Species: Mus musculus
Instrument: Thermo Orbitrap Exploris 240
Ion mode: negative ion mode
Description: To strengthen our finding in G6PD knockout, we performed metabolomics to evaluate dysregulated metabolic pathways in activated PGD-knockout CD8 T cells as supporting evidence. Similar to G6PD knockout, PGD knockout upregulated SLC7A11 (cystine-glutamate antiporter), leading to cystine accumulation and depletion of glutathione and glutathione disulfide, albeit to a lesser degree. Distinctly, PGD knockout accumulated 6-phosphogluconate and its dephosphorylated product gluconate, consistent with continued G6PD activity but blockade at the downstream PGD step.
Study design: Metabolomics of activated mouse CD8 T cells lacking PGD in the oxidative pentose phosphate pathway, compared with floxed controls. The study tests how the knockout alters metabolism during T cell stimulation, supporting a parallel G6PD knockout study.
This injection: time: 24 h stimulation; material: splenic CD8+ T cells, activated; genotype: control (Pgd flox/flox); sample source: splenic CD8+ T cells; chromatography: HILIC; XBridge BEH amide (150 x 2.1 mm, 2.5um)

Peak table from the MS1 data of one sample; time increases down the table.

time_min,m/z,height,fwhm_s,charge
12.51,416.119,3.0e4,8,-
12.51,270.060,2.9e4,8,-
12.53,118.051,4.1e5,5,-
12.53,261.053,1.4e5,11,1
12.53,178.051,7.6e4,12,-
12.53,298.093,5.1e4,10,-
12.53,358.113,3.4e4,12,-
12.53,285.095,3.2e4,12,-
12.56,196.073,7.0e4,11,-
12.59,128.036,3.5e5,11,1
12.59,156.030,2.2e5,10,1
12.59,129.020,1.1e5,12,-
12.59,249.053,3.1e4,10,-
12.61,349.081,5.5e4,8,-
12.64,247.843,4.2e4,78,-
12.64,245.845,3.7e4,78,-
12.67,125.900,2.6e5,23,-
12.67,170.044,2.4e5,26,1
12.67,283.092,2.1e5,23,1
12.67,310.115,8.0e4,22,1
12.67,261.109,6.8e4,15,1
12.67,293.073,5.1e4,20,-
12.67,259.005,3.1e4,15,1
12.67,234.036,2.7e4,23,-
12.69,271.092,2.7e5,20,1
12.69,304.017,1.5e5,23,-
12.69,298.115,1.0e5,17,1
12.69,259.091,9.2e4,17,1
12.69,214.033,7.9e4,28,-
12.69,226.039,4.0e4,23,-
12.69,158.043,3.5e4,26,-
12.71,292.017,2.1e5,18,-
12.71,231.062,1.4e5,7,1
12.71,334.064,5.9e4,18,-
12.71,294.013,2.7e4,21,-
12.74,152.002,9.0e4,20,-
12.74,283.102,8.6e4,14,1
12.74,271.102,5.0e4,12,-
12.76,130.061,1.6e5,12,-
12.76,164.039,1.2e5,11,-
12.76,195.051,9.7e4,42,1
12.76,152.044,4.0e4,12,-
12.76,96.970,3.9e4,29,-
12.76,296.942,3.6e4,11,-
12.76,134.895,3.4e4,18,-
12.76,212.065,2.6e4,12,-
12.79,173.093,2.2e5,14,1
12.79,306.013,3.9e4,29,-
12.79,194.049,3.4e4,11,-
12.81,261.073,8.3e4,8,-
12.81,114.936,5.4e4,101,-
12.81,221.031,5.1e4,25,-
12.81,263.114,3.7e4,49,-
12.81,166.984,3.3e4,110,-
12.84,172.958,4.4e5,12,-
12.84,236.953,1.2e5,60,-
12.84,243.062,4.8e4,6,-
12.84,143.916,4.1e4,26,-
12.84,257.997,3.8e4,26,-
12.87,160.025,2.7e5,9,1
12.87,212.054,2.7e5,27,-
12.87,115.003,1.0e5,6,-
12.87,200.054,6.5e4,25,-
12.87,233.103,4.7e4,30,-
12.87,222.036,2.9e4,26,-
12.87,116.035,2.7e4,7,-
12.89,123.902,4.0e5,40,-
12.89,252.047,7.0e4,31,1
12.89,89.025,4.7e4,6,-
12.89,130.053,4.6e4,4,-
12.91,94.981,6.2e5,25,-
12.91,99.006,2.3e5,84,-
12.91,193.035,5.5e4,9,-
12.93,664.118,5.7e4,6,1
12.96,289.018,2.5e5,6,1
12.96,234.976,1.5e5,82,-
12.96,236.999,1.2e5,7,-
12.96,72.993,1.1e5,15,-
12.96,220.119,6.7e4,7,-
12.96,311.000,5.8e4,5,-
12.96,236.971,5.6e4,85,-
12.96,154.996,5.5e4,7,-
12.96,146.082,4.2e4,7,-
12.96,285.095,4.2e4,6,-
12.96,326.043,4.0e4,22,-
12.96,332.982,3.9e4,5,-
12.96,308.037,3.7e4,6,-
12.96,215.017,3.5e4,7,-
12.96,214.833,3.0e4,66,-
12.96,286.055,2.7e4,6,-
12.98,71.014,4.0e5,10,1
12.98,227.690,6.7e4,20,-
12.98,641.091,5.4e4,22,1
12.98,314.946,4.3e4,61,-
13.00,215.937,1.2e5,10,-
13.00,159.077,1.1e5,7,-
13.00,232.939,9.4e4,9,-
13.00,331.948,8.9e4,7,-
13.00,374.977,6.8e4,5,-
13.00,376.974,4.0e4,5,-
13.00,267.072,3.9e4,9,-
13.00,203.023,2.8e4,34,-
13.00,115.001,2.8e4,12,-
13.02,275.022,4.3e5,7,1
13.02,302.045,2.3e5,7,1
13.02,438.082,1.3e5,9,1
13.02,274.025,8.2e4,9,-
13.02,250.031,7.8e4,4,-
13.02,522.032,6.5e4,4,-
13.02,133.023,3.7e4,12,-
13.02,299.086,3.3e4,6,-
13.02,330.992,2.9e4,12,-
13.02,202.026,2.8e4,70,-
13.04,121.030,4.5e5,11,-
13.04,123.902,4.3e5,16,-
13.04,255.233,4.2e5,323,-
13.04,337.063,3.2e5,11,1
13.04,314.965,2.6e5,5,-
13.04,235.992,2.1e5,18,-
13.04,75.009,1.8e5,5,-
13.04,347.999,1.8e5,9,1
13.04,205.072,1.7e5,41,1
13.04,279.035,1.4e5,19,-
13.04,308.992,1.2e5,9,-
13.04,484.115,9.1e4,9,-
13.04,91.031,7.5e4,5,-
13.04,313.969,5.6e4,5,-
13.04,249.098,5.3e4,26,-
13.04,260.058,4.9e4,7,-
13.04,506.098,4.9e4,9,-
13.04,103.040,4.3e4,26,-
13.04,133.007,2.9e4,22,-
13.04,91.029,2.8e4,18,-
13.06,245.971,1.1e5,10,-
13.06,386.032,8.6e4,7,-
13.06,324.094,5.1e4,9,-
13.06,331.046,4.2e4,9,-
13.08,261.987,3.8e5,6,1
13.08,293.099,3.5e5,9,1
13.08,354.011,3.2e5,6,-
13.08,228.049,3.1e5,9,1
13.08,71.014,2.9e5,11,-
13.08,202.079,2.7e5,14,1
13.08,403.554,2.6e5,6,2
13.08,356.009,1.3e5,6,-
13.08,147.043,1.2e5,6,-
13.08,227.693,1.2e5,14,-
13.08,221.983,9.6e4,7,-
13.08,276.998,6.0e4,6,-
13.08,451.113,6.0e4,7,-
13.08,222.991,5.5e4,7,-
13.08,243.976,5.2e4,7,-
13.08,452.095,5.1e4,14,1
13.08,223.981,3.7e4,7,-
13.08,370.999,3.6e4,9,-
13.08,286.050,3.2e4,16,-
13.08,145.058,3.1e4,7,-
13.08,221.947,3.0e4,10,-
13.08,207.968,3.0e4,6,-
13.08,365.080,2.8e4,6,-
13.08,224.989,2.7e4,6,-
13.10,349.017,3.7e5,6,1
13.10,133.018,2.3e5,11,1
13.10,331.072,1.6e5,19,1
13.10,331.055,1.3e5,9,1
13.10,183.971,1.1e5,10,-
13.10,348.033,1.1e5,7,-
13.10,353.027,9.0e4,9,-
13.10,244.014,5.2e4,9,-
13.10,307.140,5.0e4,43,-
13.10,350.029,4.4e4,6,-
13.10,264.966,3.7e4,5,-
13.10,375.994,3.5e4,9,-
13.10,396.198,3.3e4,7,-
13.10,355.025,3.2e4,6,-
13.10,808.119,2.8e4,6,-
13.12,127.051,2.4e5,11,-
13.12,261.003,3.3e4,10,-
13.14,314.097,2.9e5,10,1
13.14,112.937,5.2e4,6,-
13.14,278.039,3.4e4,17,-
13.14,241.012,2.9e4,6,-
13.16,88.988,1.6e5,19,-
13.16,246.987,8.1e4,12,-
13.16,336.079,4.4e4,7,-
13.16,292.115,3.2e4,8,-
13.16,162.893,3.2e4,12,-
13.16,248.982,3.1e4,11,-
13.16,221.067,3.1e4,44,-
13.16,237.988,2.9e4,19,-
13.18,246.043,2.7e5,7,1
13.18,301.066,2.6e5,7,1
13.18,113.036,2.0e5,11,-
13.18,146.065,1.9e5,9,-
13.18,227.065,1.8e5,12,1
13.18,440.132,1.1e5,5,1
13.18,245.046,6.0e4,7,-
13.18,313.113,6.0e4,8,-
13.18,213.049,5.0e4,12,-
13.18,312.937,4.9e4,7,-
